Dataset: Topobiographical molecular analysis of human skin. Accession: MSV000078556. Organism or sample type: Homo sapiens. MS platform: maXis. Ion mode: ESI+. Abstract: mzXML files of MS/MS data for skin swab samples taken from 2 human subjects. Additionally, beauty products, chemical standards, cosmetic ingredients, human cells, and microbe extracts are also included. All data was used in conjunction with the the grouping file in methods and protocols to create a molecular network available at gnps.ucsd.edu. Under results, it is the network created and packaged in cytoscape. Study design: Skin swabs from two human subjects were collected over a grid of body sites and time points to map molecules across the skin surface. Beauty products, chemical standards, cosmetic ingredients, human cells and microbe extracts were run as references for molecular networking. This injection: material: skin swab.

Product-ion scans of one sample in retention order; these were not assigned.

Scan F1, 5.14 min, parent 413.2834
  91.0556/6
  105.0705/6
  119.0844/42
  120.0878/10
  127.0709/6
  133.0701/6
  135.0793/18
  137.0953/6
  153.0912/6
  196.0692/6
  219.1786/7
  227.1296/8
  249.1044/6
  257.0746/6
  280.1686/6
  282.1455/6
  345.1873/6
  357.2864/8
  361.2697/9
  397.3113/7
  411.2439/7
  413.2871/100

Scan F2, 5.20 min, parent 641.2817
  107.0481/8
  149.0581/13
  165.0933/8
  175.1082/8
  209.0513/10
  220.1304/9
  227.0559/24
  227.1257/17
  227.1649/8
  228.1263/8
  245.0682/24
  245.1322/8
  263.0806/10
  287.1703/9
  385.2112/8
  453.2460/11
  489.2248/9
  515.3287/8
  549.0348/8
  625.3535/11
  638.3651/9
  641.2836/100

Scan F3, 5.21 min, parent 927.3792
  117.0713/8
  119.0854/7
  131.0817/8
  155.0804/9
  171.0990/8
  195.1136/7
  199.1155/9
  205.0932/8
  221.1300/7
  227.1251/7
  305.1937/17
  365.2070/16
  485.2402/8
  507.2334/12
  541.3152/8
  567.2571/8
  627.2827/8
  687.3056/10
  747.3273/8
  923.4095/10
  924.4466/13
  927.3862/100

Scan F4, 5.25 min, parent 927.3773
  119.0820/10
  141.0671/7
  145.0996/7
  147.0781/7
  167.0861/10
  194.0945/6
  205.0968/17
  227.1252/6
  227.1350/10
  259.1478/8
  261.1573/7
  306.1874/8
  344.3124/7
  387.1778/11
  447.2158/7
  507.2346/12
  567.2562/8
  627.2859/8
  687.2883/7
  923.0241/8
  924.4999/7
  927.3813/100

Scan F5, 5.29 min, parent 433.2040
  100.0492/11
  105.0336/16
  111.0439/21
  155.0683/100
  173.0787/32
  200.1106/11
  208.0981/57
  217.1072/58
  285.1323/17
  316.1512/53
  317.1507/16
  347.1634/15
  389.1790/32
  390.1822/11
  403.1983/10
  415.2227/11
  424.2005/25
  424.6992/16
  425.2133/15
  431.2351/16
  431.2760/14
  433.2055/31

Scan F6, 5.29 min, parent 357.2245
  105.0318/21
  137.0930/6
  153.1282/6
  156.0350/5
  163.0741/100
  164.0756/6
  172.1356/6
  214.1163/7
  219.2141/6
  229.0747/6
  240.1279/6
  243.1008/5
  245.1292/5
  247.1222/6
  250.1223/6
  262.2293/6
  263.2360/6
  275.1433/6
  277.1487/7
  281.1347/6
  319.2370/5
  357.2263/22

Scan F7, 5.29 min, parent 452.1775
  93.0720/6
  112.0840/6
  141.1100/6
  155.0703/16
  181.0608/16
  192.0921/6
  193.9676/6
  213.1516/6
  233.0750/6
  236.0815/6
  243.1752/7
  251.0751/13
  273.0639/13
  291.0735/9
  317.0856/10
  327.1472/6
  329.1237/6
  344.1294/6
  361.1149/12
  442.2160/6
  449.2461/8
  452.1814/100

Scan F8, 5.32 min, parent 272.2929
  95.0503/7
  107.0543/6
  111.1178/7
  139.1140/9
  141.0860/8
  147.1117/7
  161.1345/8
  176.9712/7
  179.0348/8
  191.1838/7
  194.1642/7
  201.1602/12
  216.0962/8
  219.2047/7
  220.1187/7
  233.0760/7
  235.2147/8
  237.1415/7
  237.1811/19
  259.0485/7
  263.1315/9
  272.2937/100

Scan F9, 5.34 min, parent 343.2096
  105.0320/76
  109.0997/19
  123.0799/11
  132.0583/7
  155.1055/16
  156.1119/7
  163.0747/100
  164.0777/16
  171.1028/18
  183.0930/6
  189.1123/17
  191.1074/11
  193.1167/10
  201.1376/8
  209.1165/10
  251.2043/11
  307.1899/23
  308.1889/10
  311.6627/8
  325.1979/38
  326.2058/12
  343.2121/11

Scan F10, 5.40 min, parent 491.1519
  105.0314/15
  149.0587/21
  160.9893/6
  215.0206/4
  285.0632/4
  334.0948/100
  335.0971/15
  336.0918/4
  337.1045/6
  371.0755/7
  475.1046/20
  476.1126/5

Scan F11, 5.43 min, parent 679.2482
  337.1047/49
  338.1061/9
  339.1090/6
  365.1345/100
  365.2220/5
  366.1384/22

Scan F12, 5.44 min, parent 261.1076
  95.0928/5
  107.0851/5
  109.0962/6
  111.0820/5
  117.0910/5
  125.0948/20
  137.1301/6
  147.1139/5
  148.9960/5
  161.9786/5
  171.0982/5
  177.0900/5
  179.1793/7
  200.1490/5
  207.1737/6
  209.1213/10
  221.0810/5
  225.0421/5
  228.1965/5
  232.1509/6
  259.0883/7
  261.1077/100

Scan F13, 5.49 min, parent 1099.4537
  143.0837/14
  145.0974/9
  180.0951/10
  181.0997/9
  199.1122/10
  221.1332/10
  233.1276/14
  253.1518/9
  257.1257/10
  261.1252/10
  477.2640/16
  478.2702/9
  679.3067/10
  739.3395/20
  740.3239/11
  799.3481/14
  919.3994/13
  920.3976/8
  979.4198/16
  1095.4961/16
  1096.4921/12
  1099.4613/100

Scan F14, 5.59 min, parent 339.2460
  143.0884/4
  149.0689/4
  163.0721/11
  165.0523/5
  181.0007/4
  191.1782/5
  229.1949/4
  237.1853/6
  294.7222/5
  337.1045/100
  339.2464/5

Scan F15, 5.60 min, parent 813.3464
  95.0825/7
  117.0685/6
  129.0670/7
  131.0861/9
  143.0820/9
  145.1001/5
  167.0841/8
  190.0965/5
  197.0558/6
  235.0863/5
  251.1760/13
  324.1682/5
  373.2170/5
  394.1970/6
  453.2109/6
  513.2459/11
  576.2789/5
  610.1640/5
  624.3151/6
  630.3903/5
  732.3389/11
  813.3486/100

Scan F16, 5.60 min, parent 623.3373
  121.0284/8
  125.0965/12
  177.1217/8
  195.0976/9
  207.1366/8
  227.1242/13
  281.1276/10
  295.1864/10
  295.2158/8
  297.1606/8
  312.1646/8
  337.1054/22
  338.1033/10
  365.1344/20
  397.2245/8
  566.3349/9
  585.3355/9
  607.4072/10
  621.3311/16
  621.3491/15
  621.3943/15
  623.3396/100

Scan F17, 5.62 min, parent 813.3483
  91.0546/12
  128.0602/7
  131.0834/10
  133.1017/10
  137.0603/7
  145.0994/14
  167.0807/15
  171.1118/11
  181.1012/10
  207.0975/8
  227.1377/7
  237.1189/7
  251.1789/16
  256.1463/8
  281.1577/7
  311.1949/11
  353.0972/8
  363.1538/8
  500.3153/8
  613.3556/8
  811.4342/15
  813.3504/100

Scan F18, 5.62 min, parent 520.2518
  105.0330/47
  116.0630/10
  117.0899/40
  149.0232/22
  163.0744/100
  184.0681/14
  185.0961/14
  207.0636/21
  221.1160/23
  239.1281/10
  269.1691/15
  293.1984/10
  305.1789/10
  343.2260/14
  350.2859/10
  369.1325/36
  427.1704/10
  448.2480/10
  469.3474/14
  517.2951/16
  518.2875/12
  518.3179/14

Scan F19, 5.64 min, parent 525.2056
  109.0983/4
  111.0800/4
  113.0457/5
  119.0896/4
  129.0507/4
  135.0844/4
  143.1050/5
  147.1164/6
  183.1006/4
  186.1427/4
  197.1340/4
  229.1347/4
  243.1160/4
  295.1842/6
  305.0988/5
  365.1373/10
  366.1378/5
  382.2160/4
  390.1942/4
  505.3536/5
  523.3125/8
  525.2072/100

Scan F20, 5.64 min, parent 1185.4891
  129.0681/6
  131.0821/7
  195.1164/6
  207.1157/6
  211.1084/6
  219.1148/7
  443.2593/6
  645.3024/7
  825.3715/11
  826.3726/8
  885.3897/14
  886.3798/6
  945.4023/17
  1005.4312/13
  1006.4296/13
  1065.4509/22
  1066.4486/11
  1125.4613/9
  1126.4783/8
  1181.5345/9
  1182.5461/10
  1185.4901/100

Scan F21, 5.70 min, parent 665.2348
  136.1054/7
  147.0828/7
  159.1146/8
  163.0760/7
  177.1246/7
  201.1320/10
  245.1406/12
  321.2043/7
  327.1752/7
  334.2112/7
  335.2235/8
  336.2244/7
  337.1029/92
  338.1081/28
  339.1024/12
  351.1191/100
  352.1223/20
  353.1280/7
  357.2264/13
  365.1348/10
  366.1380/8
  388.2217/7

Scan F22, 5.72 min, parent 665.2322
  114.1031/7
  119.0865/7
  121.0723/7
  163.0839/7
  194.1199/8
  219.1728/7
  227.1649/7
  258.1373/9
  274.2239/8
  309.2213/7
  337.1031/61
  338.1069/24
  351.1191/100
  352.1212/33
  353.0714/8
  419.2851/7
  443.2758/8
  446.2303/10
  481.2979/9
  615.4308/8
  662.3847/10
  663.4117/8

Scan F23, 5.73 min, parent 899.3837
  121.1005/4
  129.0711/4
  131.0860/7
  147.0780/4
  153.0667/4
  159.1173/5
  179.0810/4
  183.1126/5
  203.1021/4
  207.1145/5
  208.1193/5
  337.2181/5
  458.2605/5
  461.2768/4
  539.2544/4
  555.3569/4
  599.2773/4
  818.3801/8
  819.3896/10
  896.4537/6
  897.4040/4
  899.3893/100

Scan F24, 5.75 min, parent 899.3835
  117.0712/8
  129.0667/7
  141.0696/7
  157.1009/11
  167.0809/8
  168.0903/10
  211.1463/9
  242.1158/8
  277.1959/15
  337.2071/8
  458.2719/10
  479.2311/9
  480.2366/8
  491.2186/7
  495.2604/7
  503.7812/8
  659.3215/8
  660.3165/7
  819.4027/7
  896.4477/10
  897.5157/9
  899.3880/100

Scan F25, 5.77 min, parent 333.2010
  105.0323/21
  149.0585/100
  150.0616/11
  331.1872/13
  333.2031/31

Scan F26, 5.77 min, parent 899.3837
  131.0846/10
  155.0852/13
  208.1189/9
  222.1335/13
  267.0546/8
  277.1961/21
  287.1534/9
  335.1906/8
  337.1136/10
  419.2241/9
  518.2886/9
  561.3359/8
  587.5709/10
  599.2886/10
  600.2693/8
  659.3206/11
  700.3270/8
  895.4287/14
  896.5471/11
  897.3853/11
  897.4980/9
  899.3868/100

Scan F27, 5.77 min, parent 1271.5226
  169.0944/13
  181.1002/14
  207.1138/21
  271.1584/13
  272.1503/13
  671.3227/15
  791.3582/20
  911.4008/18
  912.4073/14
  971.4201/35
  1031.4467/26
  1032.4550/28
  1091.4661/31
  1092.4640/17
  1093.4581/14
  1151.4910/29
  1152.4861/29
  1211.5170/23
  1212.5096/37
  1267.5848/18
  1268.5757/20
  1271.5366/100

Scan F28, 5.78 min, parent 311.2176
  107.0837/11
  109.1017/9
  125.0963/12
  135.0789/14
  139.1092/10
  151.1124/11
  153.0886/19
  165.0905/52
  166.0942/14
  171.0997/20
  177.1283/13
  206.1582/9
  209.1215/11
  245.1895/32
  263.1973/44
  264.2047/14
  273.1819/19
  274.1862/11
  275.1978/12
  291.1923/100
  292.1992/38
  293.2038/14

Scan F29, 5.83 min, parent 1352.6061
  207.1125/30
  221.1272/35
  233.1326/32
  239.1407/33
  253.1610/27
  256.1213/26
  271.1479/26
  273.1669/33
  276.1400/26
  311.1869/26
  312.1737/26
  435.2638/40
  495.2830/26
  555.3242/41
  615.3349/38
  675.3478/29
  1117.4658/37
  1177.5115/56
  1237.5137/63
  1297.5486/50
  1299.5636/26
  1352.6259/100

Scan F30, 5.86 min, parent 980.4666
  91.0556/26
  95.0851/22
  117.0705/23
  119.0839/19
  131.0829/30
  147.1176/17
  169.0972/34
  181.1024/17
  204.0921/22
  221.1331/16
  223.1454/24
  233.1322/20
  261.1570/24
  303.2108/24
  543.2828/24
  565.2812/22
  671.4487/17
  672.4620/19
  723.3604/21
  903.4207/40
  904.4312/28
  980.4695/100
